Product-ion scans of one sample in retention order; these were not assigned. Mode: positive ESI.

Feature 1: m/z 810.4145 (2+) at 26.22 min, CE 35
strong (>30%): 736.368 737.026 680.009 1164.470
medium (5-30%): 722.593 1165.477 788.465 1221.516 665.866 681.001

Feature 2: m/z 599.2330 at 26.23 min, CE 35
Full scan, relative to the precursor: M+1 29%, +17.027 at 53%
strong (>30%): 333.001 395.004 581.156
medium (5-30%): 377.004 562.787 580.166 350.410 398.844 351.142 416.758

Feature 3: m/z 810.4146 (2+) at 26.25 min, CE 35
strong (>30%): 736.526 680.009
medium (5-30%): 1164.435 788.020 737.455 1165.476 1221.471 665.751 723.060 1065.413

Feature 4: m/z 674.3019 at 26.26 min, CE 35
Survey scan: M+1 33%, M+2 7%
strong (>30%): 494.201 641.269 494.868 476.798 440.921 642.262
medium (5-30%): 440.060 375.081 476.197 458.139

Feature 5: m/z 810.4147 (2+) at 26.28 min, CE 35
strong (>30%): 736.377 737.038 679.800 680.495 1164.496
medium (5-30%): 722.562 666.043 1165.542 1065.374 788.607

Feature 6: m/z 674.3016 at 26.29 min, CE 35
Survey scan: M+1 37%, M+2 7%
strong (>30%): 641.233 642.248 494.880 494.127 440.276 375.065
medium (5-30%): 440.984 296.996 393.026 430.680

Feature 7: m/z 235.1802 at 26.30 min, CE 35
strong (>30%): 86.038
medium (5-30%): 87.093

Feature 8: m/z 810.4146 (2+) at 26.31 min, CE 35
strong (>30%): 736.360 737.052 679.824 680.464
medium (5-30%): 1164.438 666.123 722.624 1165.494 787.971 1221.520

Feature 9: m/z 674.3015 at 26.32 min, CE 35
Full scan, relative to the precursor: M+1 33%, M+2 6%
strong (>30%): 641.279 642.310
medium (5-30%): 494.153 476.937 494.878 476.209 297.126 375.112 439.937
weak (<5%): 392.792

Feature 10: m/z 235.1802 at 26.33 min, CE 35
strong (>30%): 86.028
medium (5-30%): 87.132

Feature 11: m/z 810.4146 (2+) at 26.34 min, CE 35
strong (>30%): 736.564
medium (5-30%): 679.784 680.504 1164.511 788.062 737.467 666.111 722.607 1165.433 1065.441

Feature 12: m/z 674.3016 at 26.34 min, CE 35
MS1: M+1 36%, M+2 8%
strong (>30%): 642.232 641.270
medium (5-30%): 494.870 459.059 297.154
weak (<5%): 392.840 493.407 494.235 597.301 375.167

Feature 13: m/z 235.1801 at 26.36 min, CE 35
strong (>30%): 86.067
weak (<5%): 87.142

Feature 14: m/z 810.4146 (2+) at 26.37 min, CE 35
strong (>30%): 736.253 737.013 679.789 680.517 1164.430 788.096
medium (5-30%): 1165.537 665.847 666.529 1221.518

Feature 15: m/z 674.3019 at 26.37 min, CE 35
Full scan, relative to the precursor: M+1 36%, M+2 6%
strong (>30%): 642.179 641.234
weak (<5%): 598.277 476.798 458.323 494.439 656.249 233.282 393.308

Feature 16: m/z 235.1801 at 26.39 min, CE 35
strong (>30%): 86.068
medium (5-30%): 87.023

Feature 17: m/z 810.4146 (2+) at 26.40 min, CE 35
strong (>30%): 736.531 679.814
medium (5-30%): 680.474 1164.453 788.100 1165.596 737.488 722.617 666.035 1221.405

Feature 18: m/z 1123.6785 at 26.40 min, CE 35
strong (>30%): 1065.565
medium (5-30%): 1105.614 994.677
weak (<5%): 1037.595 1095.582 863.444

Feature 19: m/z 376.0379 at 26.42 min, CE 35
strong (>30%): 307.911
medium (5-30%): 308.972

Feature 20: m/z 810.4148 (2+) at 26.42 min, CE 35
strong (>30%): 736.538
medium (5-30%): 679.805 680.529 1164.509 788.133 722.627 737.407 1165.544 666.066 1221.549

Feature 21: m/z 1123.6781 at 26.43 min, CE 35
strong (>30%): 1065.533
medium (5-30%): 1105.572 994.535
weak (<5%): 1037.606 1095.558 863.558

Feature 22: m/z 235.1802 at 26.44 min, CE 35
strong (>30%): 86.006
medium (5-30%): 87.090

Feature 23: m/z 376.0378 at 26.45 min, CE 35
strong (>30%): 307.929
weak (<5%): 308.970

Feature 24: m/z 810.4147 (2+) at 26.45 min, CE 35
strong (>30%): 736.567 680.048
medium (5-30%): 1164.443 722.642 737.523 1165.521 787.826 665.854 1065.415 788.643

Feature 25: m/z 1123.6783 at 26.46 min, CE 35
strong (>30%): 1065.542
medium (5-30%): 1105.593 994.529
weak (<5%): 1037.596 1095.585 1066.567

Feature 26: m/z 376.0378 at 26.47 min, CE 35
strong (>30%): 307.977
weak (<5%): 308.974

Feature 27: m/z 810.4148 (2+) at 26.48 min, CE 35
strong (>30%): 736.358 737.081 680.054 1164.484
medium (5-30%): 722.720 788.081 666.028 1165.544 1065.468 680.971

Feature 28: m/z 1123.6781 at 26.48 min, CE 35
strong (>30%): 1065.582
medium (5-30%): 1105.641 994.542
weak (<5%): 1037.633 1095.590 863.521

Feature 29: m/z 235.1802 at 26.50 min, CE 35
strong (>30%): 86.052
medium (5-30%): 87.057

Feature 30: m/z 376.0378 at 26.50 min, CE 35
strong (>30%): 307.970
medium (5-30%): 308.889

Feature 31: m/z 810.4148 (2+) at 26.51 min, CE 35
strong (>30%): 736.338 737.069 680.447 679.786
medium (5-30%): 1164.471 788.022 1165.559 722.649 1065.385 665.777

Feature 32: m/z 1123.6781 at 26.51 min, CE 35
strong (>30%): 1065.596
medium (5-30%): 1105.627 994.516
weak (<5%): 1037.584 1095.570 863.350

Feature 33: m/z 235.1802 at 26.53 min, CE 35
strong (>30%): 86.060
weak (<5%): 87.017

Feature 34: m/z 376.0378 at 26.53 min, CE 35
strong (>30%): 307.989
medium (5-30%): 308.955

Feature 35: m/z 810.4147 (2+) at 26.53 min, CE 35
strong (>30%): 736.539 679.912
medium (5-30%): 680.531 1164.438 666.099 722.584 737.425 1165.457 787.843 1221.479

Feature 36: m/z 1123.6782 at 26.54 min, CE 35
strong (>30%): 1065.609
medium (5-30%): 1105.561 994.468
weak (<5%): 1037.601 1095.521 863.369 1066.566

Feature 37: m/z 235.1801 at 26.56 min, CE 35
strong (>30%): 86.020
medium (5-30%): 87.053

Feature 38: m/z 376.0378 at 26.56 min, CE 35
strong (>30%): 307.929
medium (5-30%): 309.068

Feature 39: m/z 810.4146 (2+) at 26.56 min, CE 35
strong (>30%): 736.350 737.053 680.527 679.810 1164.518
medium (5-30%): 788.060 722.679 1165.539 665.818 1221.468

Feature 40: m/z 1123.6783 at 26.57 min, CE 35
strong (>30%): 1065.567
medium (5-30%): 1105.636 994.554
weak (<5%): 1037.613 1095.724 863.377

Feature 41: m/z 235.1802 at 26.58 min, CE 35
strong (>30%): 86.006
medium (5-30%): 87.130

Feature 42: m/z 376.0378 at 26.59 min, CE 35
strong (>30%): 307.953
weak (<5%): 308.931

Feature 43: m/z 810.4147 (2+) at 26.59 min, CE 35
strong (>30%): 737.054 736.289 679.773 680.498 1164.469
medium (5-30%): 788.116 666.125 1165.551 1221.583 1065.400

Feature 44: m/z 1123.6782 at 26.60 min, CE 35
strong (>30%): 1065.597
medium (5-30%): 1105.621 994.559
weak (<5%): 1037.632 1095.588 863.398

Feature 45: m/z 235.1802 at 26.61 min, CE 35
strong (>30%): 86.059
weak (<5%): 87.096

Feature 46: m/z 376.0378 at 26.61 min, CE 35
strong (>30%): 307.980
medium (5-30%): 308.907

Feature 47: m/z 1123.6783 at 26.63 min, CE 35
strong (>30%): 1065.562
medium (5-30%): 1105.589 994.590
weak (<5%): 1037.576 1095.610 863.489

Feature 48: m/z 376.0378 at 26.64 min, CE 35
strong (>30%): 307.916
medium (5-30%): 309.036

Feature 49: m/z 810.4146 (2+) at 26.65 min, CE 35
strong (>30%): 736.344 737.023 679.781 680.506 1164.559
medium (5-30%): 722.582 787.844 1165.507 1221.479 788.631

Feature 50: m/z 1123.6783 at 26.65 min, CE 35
strong (>30%): 1065.546
medium (5-30%): 1105.573 994.528
weak (<5%): 1037.591 1095.535 863.461

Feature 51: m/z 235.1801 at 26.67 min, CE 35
strong (>30%): 86.047
weak (<5%): 87.126

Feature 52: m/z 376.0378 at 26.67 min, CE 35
strong (>30%): 307.944
medium (5-30%): 308.950

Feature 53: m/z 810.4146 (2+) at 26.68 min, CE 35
strong (>30%): 736.349 737.047 679.799 680.499 1164.455
medium (5-30%): 788.054 1165.537 1221.481 1065.490 665.853

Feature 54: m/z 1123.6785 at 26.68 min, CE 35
strong (>30%): 1065.601
medium (5-30%): 1105.663 994.470
weak (<5%): 1037.598 1095.611 1066.612

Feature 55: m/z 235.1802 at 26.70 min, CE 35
strong (>30%): 86.021
medium (5-30%): 87.075

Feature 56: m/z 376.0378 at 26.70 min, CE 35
strong (>30%): 308.006
medium (5-30%): 308.891

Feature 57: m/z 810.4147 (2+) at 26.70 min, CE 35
strong (>30%): 736.670
medium (5-30%): 680.487 679.795 1164.466 788.136 666.039 722.500 1165.481 1221.531 1065.346

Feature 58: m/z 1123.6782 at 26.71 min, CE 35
strong (>30%): 1065.534
medium (5-30%): 1105.609 994.526
weak (<5%): 1037.570 1095.553 863.552 1066.535

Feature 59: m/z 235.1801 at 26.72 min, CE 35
strong (>30%): 86.038
medium (5-30%): 87.141

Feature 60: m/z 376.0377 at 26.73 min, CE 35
strong (>30%): 307.984
medium (5-30%): 308.983

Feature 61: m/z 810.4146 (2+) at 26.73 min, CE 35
strong (>30%): 736.569 679.854
medium (5-30%): 680.544 1164.458 722.676 737.522 1165.485 666.581 787.822 788.612

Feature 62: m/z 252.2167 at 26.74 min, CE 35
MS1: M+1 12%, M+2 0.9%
strong (>30%): 207.196
medium (5-30%): 210.882 228.990 236.220 225.107 234.056
weak (<5%): 213.123 144.171 202.220 154.892

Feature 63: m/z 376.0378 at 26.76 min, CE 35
strong (>30%): 307.964
medium (5-30%): 308.965

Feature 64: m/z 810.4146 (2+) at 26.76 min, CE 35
strong (>30%): 736.545
medium (5-30%): 680.540 679.787 1164.510 737.417 666.034 722.668 1165.448 787.844 788.589

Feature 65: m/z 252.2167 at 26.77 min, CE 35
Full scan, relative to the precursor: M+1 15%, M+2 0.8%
strong (>30%): 207.023
medium (5-30%): 211.027 234.117 216.097
weak (<5%): 193.072 228.935 151.054 198.081

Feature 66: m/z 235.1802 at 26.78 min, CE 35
strong (>30%): 86.039
medium (5-30%): 87.110

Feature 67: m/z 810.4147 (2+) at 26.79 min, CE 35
strong (>30%): 736.282 680.027 737.022
medium (5-30%): 1164.497 788.571 1165.482 1065.425 722.307 1221.533 787.819

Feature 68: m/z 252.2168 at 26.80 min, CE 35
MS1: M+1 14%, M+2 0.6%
strong (>30%): 207.129
medium (5-30%): 211.084
weak (<5%): 234.194 228.855

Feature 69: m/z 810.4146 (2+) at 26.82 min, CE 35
strong (>30%): 736.532 680.011
medium (5-30%): 1164.492 788.118 737.465 666.076 1165.585 1065.359 680.983 722.343

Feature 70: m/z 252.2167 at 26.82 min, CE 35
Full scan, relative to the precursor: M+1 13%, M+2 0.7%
strong (>30%): 207.045

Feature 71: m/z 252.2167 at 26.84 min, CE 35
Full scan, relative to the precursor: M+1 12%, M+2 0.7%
strong (>30%): 207.074
weak (<5%): 208.202

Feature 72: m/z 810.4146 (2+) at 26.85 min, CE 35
strong (>30%): 736.350 737.016 680.534 679.767
medium (5-30%): 1164.488 666.077 722.595 1165.508 788.559 787.771

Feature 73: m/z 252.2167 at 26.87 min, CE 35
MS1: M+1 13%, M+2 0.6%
strong (>30%): 207.079

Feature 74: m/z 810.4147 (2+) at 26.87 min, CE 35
strong (>30%): 736.369 737.049 679.812 680.509 1164.467
medium (5-30%): 788.062 1165.520 723.140 1065.438 1221.505

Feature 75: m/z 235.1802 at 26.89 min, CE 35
strong (>30%): 86.056
medium (5-30%): 87.045

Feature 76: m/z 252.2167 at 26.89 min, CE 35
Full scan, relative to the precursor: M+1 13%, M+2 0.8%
strong (>30%): 207.081

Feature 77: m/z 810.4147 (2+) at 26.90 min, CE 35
strong (>30%): 736.726 679.779 680.559
medium (5-30%): 1164.420 788.076 722.636 1165.456 736.089 793.094 1221.470

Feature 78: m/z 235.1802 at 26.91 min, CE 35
strong (>30%): 86.000
medium (5-30%): 87.079

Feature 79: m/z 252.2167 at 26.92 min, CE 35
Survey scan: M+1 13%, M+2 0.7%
strong (>30%): 207.027
weak (<5%): 208.202

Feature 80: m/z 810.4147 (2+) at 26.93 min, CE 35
strong (>30%): 736.553
medium (5-30%): 680.537 679.806 1164.512 737.416 722.548 1165.528 665.931 788.577 793.195

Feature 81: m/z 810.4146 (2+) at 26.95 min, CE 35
strong (>30%): 736.313 736.974 679.757 680.523 1164.497
medium (5-30%): 665.898 1165.587 788.534 787.881 1221.507

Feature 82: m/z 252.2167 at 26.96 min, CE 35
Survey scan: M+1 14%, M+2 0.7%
strong (>30%): 207.044
weak (<5%): 234.033 228.900

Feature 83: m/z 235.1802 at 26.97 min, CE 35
strong (>30%): 86.059
medium (5-30%): 87.054

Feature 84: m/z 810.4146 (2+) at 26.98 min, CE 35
strong (>30%): 736.697
medium (5-30%): 680.543 679.788 1164.455 788.079 1165.484 666.456 1065.498 723.012 1221.446

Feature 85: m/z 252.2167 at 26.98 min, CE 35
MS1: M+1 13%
strong (>30%): 207.069
weak (<5%): 150.908 211.100 233.793 196.007

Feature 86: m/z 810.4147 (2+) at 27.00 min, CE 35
strong (>30%): 736.332 737.051 679.818 680.605
medium (5-30%): 1164.466 1165.472 788.589 787.874 1065.439 722.422

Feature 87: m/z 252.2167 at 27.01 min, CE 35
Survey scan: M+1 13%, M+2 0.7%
strong (>30%): 206.993
medium (5-30%): 234.156 211.113

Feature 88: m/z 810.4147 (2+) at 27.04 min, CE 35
strong (>30%): 736.334 737.044 679.751 680.553 1164.454
medium (5-30%): 788.064 1165.499 665.799 793.537 1221.520

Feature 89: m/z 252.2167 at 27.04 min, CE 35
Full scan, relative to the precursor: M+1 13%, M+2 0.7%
strong (>30%): 207.106
medium (5-30%): 234.197 210.879
weak (<5%): 223.845 237.083 180.146 208.891

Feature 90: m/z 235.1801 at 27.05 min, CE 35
strong (>30%): 86.069
medium (5-30%): 87.087

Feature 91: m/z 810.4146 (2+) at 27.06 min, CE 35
strong (>30%): 736.328 680.004 737.067 1164.479
medium (5-30%): 788.032 1165.464 1065.514 665.832 1221.522 722.365

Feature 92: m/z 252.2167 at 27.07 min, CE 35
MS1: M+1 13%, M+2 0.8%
strong (>30%): 207.145
medium (5-30%): 234.062 210.970
weak (<5%): 228.960 193.203

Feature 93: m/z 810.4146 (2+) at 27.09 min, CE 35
strong (>30%): 737.008 736.292 679.760 680.539 1164.448 788.071
medium (5-30%): 722.641 1165.463 665.799 1221.549

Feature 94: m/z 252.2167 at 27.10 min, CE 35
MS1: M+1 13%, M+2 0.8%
strong (>30%): 207.212
medium (5-30%): 234.154 236.051 211.079 208.194
weak (<5%): 228.813 206.215 192.012 174.154 209.168

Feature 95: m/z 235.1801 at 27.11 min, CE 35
strong (>30%): 86.019
medium (5-30%): 87.138

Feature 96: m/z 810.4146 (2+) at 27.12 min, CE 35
strong (>30%): 736.386 737.018 680.541 679.768 1164.426
medium (5-30%): 788.039 1165.596 1065.423 1221.502 665.881

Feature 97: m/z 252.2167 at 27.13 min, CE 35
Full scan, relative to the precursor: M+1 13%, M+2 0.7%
strong (>30%): 207.144
medium (5-30%): 233.892 211.033 196.223 150.103
weak (<5%): 228.806 180.221 236.200 235.015 237.063

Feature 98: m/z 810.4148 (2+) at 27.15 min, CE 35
strong (>30%): 736.381 737.057 679.744 680.590 1164.460
medium (5-30%): 788.046 1165.550 666.523 722.474 665.836

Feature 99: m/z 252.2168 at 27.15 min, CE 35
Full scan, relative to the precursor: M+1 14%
strong (>30%): 207.117
medium (5-30%): 210.927
weak (<5%): 228.888 223.106

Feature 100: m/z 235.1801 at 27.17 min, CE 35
strong (>30%): 86.062
medium (5-30%): 87.154

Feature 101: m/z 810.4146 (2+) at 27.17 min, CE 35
strong (>30%): 736.498 680.067
medium (5-30%): 1164.468 737.443 1165.507 665.853 788.555 787.780 723.087 1221.474

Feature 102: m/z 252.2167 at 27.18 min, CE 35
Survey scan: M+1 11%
strong (>30%): 207.058
medium (5-30%): 210.925 234.139
weak (<5%): 236.237 228.928 209.999 131.056 224.141

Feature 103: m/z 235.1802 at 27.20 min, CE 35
strong (>30%): 86.036
weak (<5%): 87.074

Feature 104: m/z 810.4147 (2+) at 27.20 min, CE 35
strong (>30%): 737.014 736.305 680.034 1164.453
medium (5-30%): 722.634 1165.454 1221.472 680.998 788.580 787.757

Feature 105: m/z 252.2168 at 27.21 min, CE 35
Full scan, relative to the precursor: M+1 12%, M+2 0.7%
strong (>30%): 207.226
medium (5-30%): 233.990 210.117 242.886
weak (<5%): 210.917 229.083 169.015 224.010 130.970

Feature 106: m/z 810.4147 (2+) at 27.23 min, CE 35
strong (>30%): 736.568 680.062
medium (5-30%): 1164.490 737.537 666.036 1165.551 788.534 787.888 681.039 1065.426

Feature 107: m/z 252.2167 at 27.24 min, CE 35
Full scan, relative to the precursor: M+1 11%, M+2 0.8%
strong (>30%): 207.126
medium (5-30%): 234.186 211.009 228.848 236.160
weak (<5%): 210.162 196.201 206.018 224.128

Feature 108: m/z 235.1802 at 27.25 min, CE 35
strong (>30%): 86.039
medium (5-30%): 87.065

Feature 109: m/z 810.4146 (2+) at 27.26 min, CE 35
strong (>30%): 736.527 680.068
medium (5-30%): 1164.524 788.106 737.458 665.981 1165.517 1065.379 1221.516 723.101

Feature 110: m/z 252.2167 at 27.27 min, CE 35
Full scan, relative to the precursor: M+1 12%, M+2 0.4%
strong (>30%): 207.240
medium (5-30%): 234.079 228.888 194.054 224.167
weak (<5%): 220.156 236.092 210.997 224.997 190.058

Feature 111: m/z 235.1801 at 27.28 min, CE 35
strong (>30%): 86.059
weak (<5%): 87.045

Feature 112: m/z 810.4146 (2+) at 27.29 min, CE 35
strong (>30%): 736.391 737.050 679.767 680.571 1164.490
medium (5-30%): 788.132 665.947 1165.520 1221.493 1065.428

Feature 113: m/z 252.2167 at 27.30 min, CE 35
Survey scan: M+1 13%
strong (>30%): 207.027
medium (5-30%): 224.141 211.016 206.213 210.136 237.081 229.021
weak (<5%): 234.109 213.229 103.088

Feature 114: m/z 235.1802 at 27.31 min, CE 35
strong (>30%): 86.043
medium (5-30%): 87.100

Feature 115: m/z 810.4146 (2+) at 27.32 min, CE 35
strong (>30%): 736.375 680.023 737.082 1164.462
medium (5-30%): 722.612 666.066 788.425 1165.545 1221.507 680.974

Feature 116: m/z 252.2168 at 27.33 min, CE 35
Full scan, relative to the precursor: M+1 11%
strong (>30%): 207.067
medium (5-30%): 210.929 234.080 223.978 228.858
weak (<5%): 208.943 223.132 236.188 237.295

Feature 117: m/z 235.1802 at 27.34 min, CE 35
strong (>30%): 86.047
medium (5-30%): 87.090

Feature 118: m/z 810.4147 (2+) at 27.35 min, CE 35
strong (>30%): 736.554 679.858
medium (5-30%): 680.527 1164.450 788.066 737.403 666.087 722.595 1165.522 1221.523

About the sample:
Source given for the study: Cucurbita maxima
Acquired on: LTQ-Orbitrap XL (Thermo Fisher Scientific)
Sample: tissue: fruit; isolate: KDRI2022_SE67_CM0001; treatment: raw; organism: Cucurbita maxima
Study: LC-MS analysis of boiled squash
